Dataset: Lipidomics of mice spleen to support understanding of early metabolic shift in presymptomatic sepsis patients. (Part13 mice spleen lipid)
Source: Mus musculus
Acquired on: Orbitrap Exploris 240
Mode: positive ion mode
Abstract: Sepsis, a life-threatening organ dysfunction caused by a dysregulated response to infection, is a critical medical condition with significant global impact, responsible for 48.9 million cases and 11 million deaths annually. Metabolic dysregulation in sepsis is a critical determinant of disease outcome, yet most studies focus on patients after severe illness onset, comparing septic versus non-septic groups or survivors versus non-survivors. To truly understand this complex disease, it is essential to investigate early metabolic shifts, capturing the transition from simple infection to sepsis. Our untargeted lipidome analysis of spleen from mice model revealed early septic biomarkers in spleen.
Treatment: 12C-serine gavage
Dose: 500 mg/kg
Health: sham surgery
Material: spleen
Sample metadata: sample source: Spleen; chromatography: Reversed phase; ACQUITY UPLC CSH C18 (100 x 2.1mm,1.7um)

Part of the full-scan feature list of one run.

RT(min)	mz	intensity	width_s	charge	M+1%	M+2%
10.43	839.173	4.2e5	8	-	-	-
10.43	744.260	4.0e5	7	-	-	-
10.43	686.550	3.2e5	9	-	-	-
10.43	848.234	2.9e5	5	-	-	-
10.43	721.590	2.0e5	5	-	-	-
10.44	745.622	1.0e6	11	-	-	-
10.44	821.191	7.0e5	9	1	45	-
10.44	1107.169	3.6e5	7	1	69	-
10.44	982.312	3.4e5	8	-	-	-
10.44	702.214	2.4e5	4	-	-	-
10.44	881.264	2.3e5	5	-	-	-
10.45	840.172	5.1e5	8	1	73	-
10.45	955.282	3.7e5	6	-	-	-
10.45	761.239	3.4e5	9	-	-	-
10.45	445.120	3.0e5	12	-	-	-
10.47	892.283	6.2e5	7	-	-	-
10.47	926.254	5.5e5	16	1	81	66
10.48	965.253	1.0e6	9	-	-	-
10.48	842.646	7.0e5	8	-	-	-
10.48	746.626	5.3e5	10	-	-	-
10.48	300.145	4.7e5	304	-	-	-
10.48	849.235	3.4e5	7	-	-	-
10.48	227.452	3.2e5	5	-	-	-
10.49	806.503	1.2e6	10	1	36	-
10.49	1022.218	1.2e6	10	-	-	-
10.49	299.062	1.2e6	8	-	-	-
10.49	964.252	9.7e5	10	-	-	-
10.49	874.487	8.4e5	7	1	54	-
10.49	852.508	8.2e5	11	1	64	-
10.49	508.582	6.8e5	8	1	37	-
10.49	861.237	5.7e5	7	-	-	-
10.49	860.237	5.2e5	3	-	-	-
10.49	570.458	4.0e5	5	-	-	-
10.49	361.025	3.6e5	5	-	-	-
10.50	812.518	1.1e6	7	-	-	-
10.50	787.530	4.4e5	6	2	100	-
10.50	468.389	3.7e5	12	-	-	-
10.51	1000.151	1.6e6	10	1	53	-
10.51	999.398	1.2e6	10	1	93	-
10.51	285.010	6.3e5	10	-	-	-
